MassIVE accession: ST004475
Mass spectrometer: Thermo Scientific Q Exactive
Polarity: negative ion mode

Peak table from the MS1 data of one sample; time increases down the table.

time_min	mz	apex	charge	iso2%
4.53	116.032	2.7e5	-	-
4.54	181.009	7.7e4	-	-
4.55	182.922	1.4e5	-	-
4.55	204.970	4.9e4	-	-
4.56	311.975	4.8e4	-	-
4.58	141.071	3.0e5	-	-
4.59	288.014	6.8e4	-	-
4.60	148.906	1.5e5	-	-
4.60	83.001	3.9e4	-	-
4.61	140.964	3.3e5	-	-
4.61	179.919	6.1e4	-	-
4.61	123.989	4.6e4	-	-
4.61	514.672	3.7e4	-	-
4.61	203.930	3.4e4	-	-
4.62	116.032	1.9e5	-	-
4.63	254.982	1.3e5	-	-
4.64	525.665	7.0e4	-	-
4.65	124.051	1.4e5	-	-
4.66	114.936	1.9e5	-	-
4.68	74.024	4.9e4	-	-
4.69	123.963	1.2e5	-	-
4.70	238.095	6.5e4	-	-
4.70	302.155	6.0e4	-	-
4.70	239.087	3.4e4	-	-
4.71	222.135	2.1e5	-	-
4.71	159.939	8.2e4	-	-
4.71	120.987	3.8e4	-	-
4.72	524.656	3.4e4	-	-
4.74	141.071	3.1e5	-	-
4.76	114.936	1.9e5	-	-
4.76	501.665	3.4e4	-	-
4.77	140.963	3.0e5	-	-
4.77	310.091	1.3e5	-	-
4.77	513.665	4.8e4	-	-
4.77	423.175	3.6e4	-	-
4.79	160.935	2.2e5	-	-
4.81	182.921	2.0e5	-	-
4.81	114.936	1.9e5	-	-
4.81	146.046	6.1e4	-	-
4.82	103.025	4.4e4	-	-
4.83	158.910	3.3e4	-	-
4.85	204.970	4.7e4	-	-
4.86	184.919	7.9e4	-	-
4.93	204.970	4.8e4	-	-
4.94	91.031	4.0e4	-	-
4.96	197.808	4.0e4	-	-
4.97	182.921	1.6e5	-	-
4.97	261.067	6.4e4	-	-
4.97	247.948	5.8e4	-	-
4.97	299.069	3.7e4	-	-
4.99	184.996	7.5e4	-	-
5.01	141.071	2.8e5	-	-
5.01	248.198	6.2e4	-	-
5.04	121.033	4.2e4	-	-
5.05	212.068	6.0e4	-	-
5.06	182.921	1.5e5	-	-
5.06	91.031	4.6e4	-	-
5.07	246.056	7.5e4	-	-
5.07	274.068	5.7e4	-	-
5.09	204.970	4.5e4	-	-
5.10	114.936	2.2e5	-	-
5.10	148.906	1.4e5	-	-
5.11	171.958	2.2e5	-	-
5.11	87.027	4.7e4	-	-
5.12	182.921	1.6e5	-	-
5.12	250.076	1.2e5	-	-
5.12	173.956	1.0e5	-	-
5.12	213.150	8.4e4	-	-
5.12	187.072	4.5e4	-	-
5.13	565.229	2.6e5	-	-
5.13	158.939	2.4e5	-	-
5.13	157.871	1.1e5	-	-
5.13	225.027	4.5e4	-	-
5.13	337.044	3.6e4	-	-
5.14	136.052	3.8e5	-	-
5.14	105.019	1.0e5	-	-
5.14	377.130	1.0e5	-	-
5.14	253.086	8.7e4	-	-
5.14	564.234	6.0e4	-	-
5.14	148.052	4.4e4	-	-
5.14	416.142	4.1e4	-	-
5.14	372.129	4.1e4	-	-
5.14	92.063	3.8e4	-	-
5.14	245.220	3.8e4	-	-
5.15	185.158	9.0e4	-	-
5.15	392.141	4.9e4	-	-
5.16	138.860	1.5e5	-	-
5.16	100.031	1.1e5	-	-
5.16	267.079	8.6e4	-	-
5.16	83.001	7.6e4	-	-
5.16	123.858	7.3e4	-	-
5.16	222.047	7.2e4	-	-
5.16	378.909	4.1e4	-	-
5.16	98.967	3.7e4	-	-
5.16	231.124	3.3e4	-	-
5.17	211.073	3.7e5	-	-
5.17	154.062	2.9e5	-	-
5.17	89.043	2.5e5	-	-
5.17	131.045	1.0e5	-	-
5.17	161.046	9.9e4	-	-
5.17	377.146	9.7e4	-	-
5.17	166.062	7.2e4	-	-
5.17	117.038	6.3e4	-	-
5.17	214.833	4.6e4	-	-
5.17	104.035	3.4e4	-	-
5.18	90.019	3.7e5	-	-
5.18	141.071	3.5e5	-	-
5.18	195.051	3.2e5	-	-
5.18	179.056	1.8e5	-	-
5.18	327.100	1.8e5	-	-
5.18	289.050	1.8e5	-	-
5.18	242.176	1.7e5	-	-
5.18	96.970	1.7e5	-	-
5.18	143.023	1.6e5	-	-
5.18	242.052	1.2e5	-	-
5.18	75.000	1.1e5	-	-
5.18	195.077	8.3e4	-	-
5.18	210.076	8.3e4	-	-
5.18	115.004	7.5e4	-	-
5.18	221.800	7.2e4	-	-
5.18	156.027	7.0e4	-	-
5.18	239.077	6.6e4	-	-
5.18	212.835	5.6e4	-	-
5.18	257.139	5.6e4	-	-
5.18	409.103	5.3e4	-	-
5.18	192.958	5.1e4	-	-
5.18	285.001	4.0e4	-	-
5.18	108.030	4.0e4	-	-
5.18	160.842	3.8e4	-	-
5.18	379.382	3.7e4	-	-
5.18	73.020	3.7e4	-	-
5.18	122.045	3.6e4	-	-
5.18	250.145	3.4e4	-	-
5.18	349.082	3.4e4	-	-
5.19	140.963	3.6e5	-	-
5.19	128.035	3.3e5	-	-
5.19	114.936	3.1e5	-	-
5.19	220.049	2.4e5	-	-
5.19	373.125	1.8e5	-	-
5.19	118.970	1.5e5	-	-
5.19	88.004	1.2e5	-	-
5.19	215.033	8.7e4	-	-
5.19	223.798	7.3e4	-	-
5.19	91.031	6.3e4	-	-
5.19	145.014	5.9e4	-	-
5.19	219.037	4.9e4	-	-
5.19	267.999	4.7e4	-	-
5.19	286.974	4.2e4	-	-
5.19	195.811	4.2e4	-	-
5.19	225.796	4.1e4	-	-
5.19	193.062	4.0e4	-	-
5.19	370.156	3.9e4	-	-
5.19	352.046	3.7e4	-	-
5.19	307.140	3.6e4	-	-
5.19	144.030	3.5e4	-	-
5.19	146.054	3.5e4	-	-
5.20	136.862	1.7e5	-	-
5.20	244.094	1.6e5	-	-
5.20	485.633	4.1e4	-	-
5.20	207.058	3.5e4	-	-
5.21	291.145	8.2e4	-	-
5.21	475.133	6.9e4	-	-
5.21	72.993	6.1e4	-	-
5.21	221.158	5.1e4	-	-
5.21	349.187	5.0e4	-	-
5.21	197.808	4.8e4	-	-
5.21	100.023	4.3e4	-	-
5.21	234.048	3.9e4	-	-
5.21	231.082	3.9e4	-	-
5.21	227.129	3.9e4	-	-
5.21	84.022	3.8e4	-	-
5.21	183.060	1.3e5	-	-
5.21	124.906	1.2e5	-	-
5.21	243.082	7.6e4	-	-
5.21	247.947	6.6e4	-	-
5.21	125.018	5.5e4	-	-
5.21	331.097	5.1e4	-	-
5.21	183.069	4.8e4	-	-
5.21	288.054	4.5e4	-	-
5.21	177.040	3.6e4	-	-
5.21	162.839	3.6e4	-	-
5.22	247.068	3.0e5	-	-
5.22	185.156	1.1e5	-	-
5.22	125.945	5.2e4	-	-
5.22	132.013	3.6e4	-	-
5.23	248.196	6.6e4	-	-
5.23	191.092	5.6e4	-	-
5.23	144.012	4.5e4	-	-
5.23	169.051	4.2e4	-	-
5.23	132.917	4.2e4	-	-
5.23	205.051	3.6e4	-	-
5.23	216.099	3.6e4	-	-
5.24	199.098	1.6e5	-	-
5.24	175.061	1.2e5	-	-
5.24	152.047	4.3e4	-	-
5.24	149.061	3.8e4	-	-
5.24	125.043	3.3e4	-	-
5.25	116.935	1.5e5	-	-
5.25	147.030	1.0e5	-	-
5.25	133.014	5.7e4	-	-
